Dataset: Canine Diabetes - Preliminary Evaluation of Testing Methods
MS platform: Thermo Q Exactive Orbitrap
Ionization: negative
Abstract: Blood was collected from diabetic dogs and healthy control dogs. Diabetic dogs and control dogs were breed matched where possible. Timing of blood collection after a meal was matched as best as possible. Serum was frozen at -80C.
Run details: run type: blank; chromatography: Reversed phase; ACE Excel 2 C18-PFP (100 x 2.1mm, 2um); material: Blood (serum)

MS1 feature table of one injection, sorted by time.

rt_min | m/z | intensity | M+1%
15.76 | 160.0628 | 3.2e4 | -
15.78 | 116.7986 | 3.5e4 | -
15.78 | 196.9719 | 3.2e4 | -
15.78 | 194.9735 | 1.0e5 | -
15.78 | 116.7955 | 7.4e4 | -
15.78 | 833.6048 | 3.1e4 | -
15.79 | 116.8954 | 1.5e5 | -
15.79 | 180.8399 | 3.5e4 | -
15.79 | 375.1320 | 3.3e4 | -
15.80 | 113.9265 | 6.6e4 | -
15.80 | 116.9617 | 1.5e5 | -
15.80 | 840.5795 | 3.3e4 | -
15.81 | 184.0628 | 3.9e4 | -
15.81 | 155.0362 | 3.7e4 | -
15.81 | 121.0404 | 3.4e4 | -
15.81 | 137.8917 | 1.4e5 | -
15.81 | 264.8590 | 4.5e4 | -
15.83 | 116.9616 | 1.5e5 | -
15.83 | 176.8590 | 5.4e4 | -
15.84 | 102.9377 | 5.0e4 | -
15.84 | 121.0405 | 3.4e4 | -
15.84 | 95.0249 | 3.3e4 | -
15.84 | 198.0784 | 3.3e4 | -
15.85 | 90.0093 | 7.2e4 | -
15.85 | 104.0252 | 6.4e4 | -
15.85 | 117.0620 | 6.0e4 | -
15.85 | 144.0566 | 4.2e4 | -
15.85 | 184.0628 | 3.6e4 | -
15.85 | 284.8413 | 4.1e4 | -
15.86 | 117.0602 | 6.4e4 | -
15.86 | 116.7982 | 5.9e4 | -
15.87 | 98.9389 | 2.1e5 | -
15.87 | 324.8337 | 3.5e4 | -
15.88 | 174.8635 | 1.2e5 | -
15.88 | 169.0518 | 3.7e4 | -
15.88 | 155.0363 | 3.6e4 | -
15.88 | 116.9618 | 1.5e5 | -
15.89 | 457.1837 | 6.2e4 | -
15.90 | 132.9002 | 1.9e5 | -
15.90 | 318.7788 | 5.4e4 | -
15.90 | 252.9032 | 9.0e4 | -
15.90 | 288.8367 | 3.9e4 | -
15.90 | 240.0603 | 3.3e4 | -
15.91 | 112.9986 | 9.2e4 | -
15.91 | 116.7960 | 7.2e4 | -
15.92 | 117.0625 | 4.4e4 | -
15.92 | 257.8454 | 1.1e5 | -
15.92 | 220.8489 | 1.4e5 | -
15.92 | 82.9536 | 4.8e4 | -
15.93 | 99.9253 | 3.0e5 | -
15.93 | 116.8949 | 1.5e5 | -
15.93 | 232.9326 | 3.4e4 | -
15.94 | 198.0783 | 4.5e4 | -
15.94 | 82.0294 | 3.4e4 | -
15.94 | 111.0198 | 3.2e4 | -
15.95 | 90.0093 | 8.3e4 | -
15.95 | 99.9254 | 3.0e5 | -
15.95 | 117.0605 | 1.0e5 | -
15.96 | 116.7984 | 6.6e4 | -
15.96 | 846.5638 | 3.1e4 | -
15.97 | 116.9627 | 1.5e5 | -
15.97 | 286.8409 | 8.0e4 | 9
15.97 | 486.3985 | 5.1e4 | -
15.97 | 107.0441 | 2.8e5 | -
15.97 | 110.0360 | 2.1e5 | -
15.97 | 205.9661 | 2.0e5 | -
15.97 | 134.0359 | 1.6e5 | -
15.97 | 194.9735 | 1.1e5 | -
15.97 | 159.0675 | 1.1e5 | -
15.97 | 171.0674 | 9.8e4 | -
15.97 | 149.0466 | 9.1e4 | -
15.97 | 90.0093 | 9.0e4 | -
15.97 | 119.0362 | 8.4e4 | -
15.97 | 186.0785 | 8.3e4 | -
15.97 | 123.0564 | 7.9e4 | -
15.97 | 150.0671 | 6.9e4 | -
15.97 | 196.9718 | 6.3e4 | -
15.97 | 184.0627 | 5.8e4 | -
15.97 | 138.0671 | 5.7e4 | -
15.97 | 134.0725 | 5.6e4 | -
15.97 | 161.0467 | 5.5e4 | -
15.97 | 120.0203 | 5.4e4 | -
15.97 | 169.0518 | 4.8e4 | -
15.97 | 155.0363 | 4.7e4 | -
15.97 | 164.0465 | 4.6e4 | -
15.97 | 202.0733 | 4.5e4 | -
15.97 | 162.0673 | 4.5e4 | -
15.97 | 210.0785 | 4.5e4 | -
15.97 | 82.0294 | 4.4e4 | -
15.97 | 125.0357 | 4.1e4 | -
15.97 | 187.0624 | 4.1e4 | -
15.97 | 177.0780 | 4.0e4 | -
15.97 | 173.0829 | 4.0e4 | -
15.97 | 140.0467 | 3.9e4 | -
15.97 | 121.0405 | 3.7e4 | -
15.97 | 160.0629 | 3.5e4 | -
15.97 | 160.0518 | 3.4e4 | -
15.97 | 196.0626 | 3.3e4 | -
15.97 | 110.0441 | 3.3e4 | -
15.97 | 173.0465 | 3.3e4 | -
15.97 | 113.0354 | 3.1e4 | -
15.97 | 221.8004 | 3.1e4 | -
15.98 | 83.9301 | 3.3e4 | -
15.99 | 116.8952 | 1.6e5 | -
16.00 | 158.9407 | 3.2e4 | -
16.00 | 90.0093 | 1.4e5 | -
16.00 | 104.0251 | 9.2e4 | -
16.00 | 80.0249 | 4.4e4 | -
16.00 | 95.0248 | 4.2e4 | -
16.00 | 125.0358 | 3.7e4 | -
16.00 | 97.0405 | 3.4e4 | -
16.01 | 116.7953 | 1.1e5 | -
16.01 | 144.0566 | 3.4e4 | -
16.01 | 195.8110 | 3.4e4 | -
16.01 | 121.0404 | 3.1e4 | -
16.01 | 117.0626 | 6.5e4 | -
16.02 | 116.9617 | 1.5e5 | -
16.02 | 354.8287 | 3.4e4 | -
16.04 | 136.0515 | 2.1e5 | -
16.04 | 107.0250 | 1.3e5 | -
16.04 | 90.0093 | 1.3e5 | -
16.04 | 91.0298 | 1.2e5 | -
16.04 | 104.0252 | 1.2e5 | -
16.04 | 159.0675 | 1.1e5 | -
16.04 | 147.0674 | 1.0e5 | -
16.04 | 172.0629 | 8.9e4 | -
16.04 | 175.0624 | 7.8e4 | -
16.04 | 184.0628 | 7.2e4 | -
16.04 | 134.0724 | 6.5e4 | -
16.04 | 138.0672 | 6.1e4 | -
16.04 | 150.0672 | 6.1e4 | -
16.04 | 95.0248 | 6.0e4 | -
16.04 | 161.0468 | 5.9e4 | -
16.04 | 177.0782 | 5.8e4 | -
16.04 | 202.0732 | 5.7e4 | -
16.04 | 144.0566 | 5.6e4 | -
16.04 | 155.0363 | 5.5e4 | -
16.04 | 189.0780 | 5.1e4 | -
16.04 | 198.0783 | 4.8e4 | -
16.04 | 173.0824 | 4.7e4 | -
16.04 | 187.0625 | 4.3e4 | -
16.04 | 82.0293 | 4.2e4 | -
16.04 | 97.0406 | 4.2e4 | -
16.04 | 121.0405 | 4.1e4 | -
16.04 | 146.0724 | 4.1e4 | -
16.04 | 210.0783 | 4.0e4 | -
16.04 | 108.0567 | 4.0e4 | -
16.04 | 160.0516 | 3.9e4 | -
16.04 | 135.0680 | 3.8e4 | -
16.04 | 146.0362 | 3.8e4 | -
16.04 | 213.0894 | 3.8e4 | -
16.04 | 173.0465 | 3.7e4 | -
16.04 | 161.0831 | 3.6e4 | -
16.04 | 113.0353 | 3.6e4 | -
16.04 | 225.0891 | 3.5e4 | -
16.04 | 183.0674 | 3.4e4 | -
16.04 | 196.0626 | 3.4e4 | -
16.04 | 162.0673 | 3.2e4 | -
16.04 | 190.0733 | 3.2e4 | -
16.04 | 82.0406 | 3.2e4 | -
16.04 | 156.0566 | 3.1e4 | -
16.04 | 169.0518 | 3.1e4 | -
16.05 | 338.7611 | 3.4e4 | -
16.06 | 82.9536 | 3.9e4 | -
16.06 | 221.8003 | 3.1e4 | -
16.07 | 99.9254 | 3.1e5 | -
16.07 | 83.9301 | 3.5e4 | -
16.08 | 116.7988 | 6.7e4 | -
16.08 | 80.0249 | 3.5e4 | -
16.09 | 116.7950 | 1.0e5 | -
16.10 | 108.0202 | 8.1e4 | -
16.10 | 159.0675 | 7.6e4 | -
16.10 | 191.0573 | 5.4e4 | -
16.10 | 138.0672 | 5.4e4 | -
16.10 | 160.0627 | 3.6e4 | -
16.10 | 164.0466 | 3.5e4 | -
16.10 | 155.0364 | 3.7e4 | -
16.10 | 162.0673 | 3.5e4 | -
16.10 | 135.0678 | 3.3e4 | -
16.11 | 90.0093 | 1.2e5 | -
16.11 | 104.0252 | 1.1e5 | -
16.11 | 175.0624 | 6.8e4 | -
16.11 | 210.0784 | 3.6e4 | -
16.11 | 82.0294 | 3.6e4 | -
16.11 | 113.0355 | 3.2e4 | -
16.13 | 534.1838 | 8.6e4 | -
16.13 | 258.8450 | 3.3e4 | -
16.14 | 117.0604 | 1.4e5 | 7
16.14 | 116.8934 | 1.2e5 | -
16.14 | 90.0093 | 8.0e4 | -
16.15 | 535.1806 | 4.3e4 | -
16.16 | 533.1816 | 2.6e5 | -
16.16 | 538.1273 | 3.2e4 | -
16.17 | 923.5824 | 5.4e4 | 28
16.17 | 135.0311 | 4.1e4 | -
16.18 | 119.9330 | 6.3e4 | -
16.18 | 122.0360 | 2.4e5 | -
16.18 | 157.0518 | 2.4e5 | -
16.18 | 136.0514 | 2.3e5 | -
16.18 | 132.0566 | 2.3e5 | -
